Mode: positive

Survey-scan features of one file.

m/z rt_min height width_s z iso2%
554.544 17.67 1.3e2 6 - -
791.245 17.67 1.0e2 2 - -
740.648 17.67 1.0e2 6 - -
704.546 17.67 9.3e1 8 - -
483.359 17.67 8.3e1 4 - -
394.336 17.67 7.8e1 12 - -
732.567 17.67 7.6e1 7 - -
1063.919 17.67 5.3e1 5 - -
518.442 17.68 1.7e2 36 - -
656.569 17.68 1.7e2 5 - -
686.566 17.68 1.6e2 6 - -
464.401 17.68 1.4e2 45 - -
670.570 17.68 1.4e2 8 - -
483.444 17.68 1.4e2 4 - -
443.330 17.68 1.3e2 44 - -
476.402 17.68 1.2e2 8 - -
739.617 17.68 7.5e1 11 - -
690.574 17.68 6.9e1 3 - -
427.389 17.68 6.5e1 6 - -
1075.933 17.68 5.9e1 4 - -
613.519 17.69 1.6e2 4 - -
558.474 17.69 1.5e2 11 - -
439.390 17.69 1.5e2 17 - -
712.603 17.69 1.4e2 4 1 -
671.553 17.69 1.4e2 9 - -
510.486 17.69 1.2e2 3 - -
689.539 17.69 1.0e2 4 - -
711.603 17.69 1.0e2 21 - -
408.344 17.69 8.8e1 7 - -
993.837 17.69 6.7e1 5 - -
322.291 17.69 6.6e1 4 - -
1029.880 17.69 5.5e1 5 - -
631.543 17.70 1.6e2 4 - -
471.364 17.70 1.2e2 13 - -
424.365 17.70 1.2e2 6 - -
436.370 17.70 7.5e1 7 - -
420.332 17.70 6.4e1 3 - -
367.316 17.70 5.5e1 7 - -
403.301 17.70 5.0e1 5 - -
1049.904 17.70 4.8e1 3 - -
494.444 17.71 1.6e2 13 - -
629.522 17.71 1.6e2 11 - -
544.458 17.71 1.4e2 13 - -
724.621 17.71 8.9e1 4 - -
460.365 17.71 7.0e1 6 - -
937.756 17.71 6.7e1 9 - -
407.330 17.72 1.6e2 45 - -
702.549 17.72 1.4e2 6 - -
703.543 17.72 1.3e2 3 - -
395.332 17.72 1.3e2 48 - -
668.560 17.72 1.1e2 7 - -
335.273 17.72 1.0e2 6 - -
634.523 17.72 8.2e1 4 - -
677.516 17.72 8.0e1 3 - -
448.374 17.72 7.3e1 9 - -
971.822 17.72 6.6e1 5 - -
983.840 17.72 6.3e1 5 - -
444.336 17.72 5.3e1 3 - -
1022.870 17.72 5.3e1 3 - -
530.446 17.72 1.3e2 7 - -
526.522 17.72 1.2e2 6 - -
727.598 17.72 8.9e1 5 - -
1079.920 17.72 6.5e1 5 - -
368.299 17.72 6.3e1 5 - -
336.290 17.72 5.2e1 4 - -
385.341 17.72 4.8e1 7 - -
409.347 17.73 1.3e2 6 - -
711.600 17.73 1.2e2 6 - -
511.390 17.73 9.8e1 8 - -
1043.892 17.73 6.3e1 5 - -
480.427 17.74 1.8e2 39 - -
504.427 17.74 1.7e2 30 - -
510.477 17.74 1.7e2 4 - -
629.531 17.74 1.7e2 16 - -
622.610 17.74 1.6e2 6 - -
539.424 17.74 1.2e2 5 - -
695.568 17.74 1.1e2 4 - -
379.300 17.74 1.1e2 5 - -
474.385 17.74 1.0e2 6 - -
381.317 17.74 7.9e1 4 - -
380.323 17.74 7.7e1 7 - -
717.567 17.74 7.5e1 4 - -
1013.857 17.74 6.0e1 4 - -
478.416 17.75 1.5e2 9 - -
466.405 17.75 1.4e2 16 - -
669.563 17.75 1.3e2 3 - -
662.643 17.75 1.2e2 4 - -
273.165 17.75 1.2e2 16 - -
638.534 17.75 1.2e2 4 - -
678.677 17.75 8.0e1 5 - -
979.822 17.75 7.0e1 7 - -
436.375 17.75 6.9e1 5 - -
704.703 17.75 6.7e1 6 - -
977.815 17.75 6.6e1 3 - -
1042.909 17.75 6.2e1 6 - -
1005.845 17.75 5.8e1 4 - -
861.669 17.75 5.4e1 2 - -
1073.915 17.75 5.3e1 5 - -
496.452 17.76 1.8e2 3 - -
636.633 17.76 1.5e2 7 - -
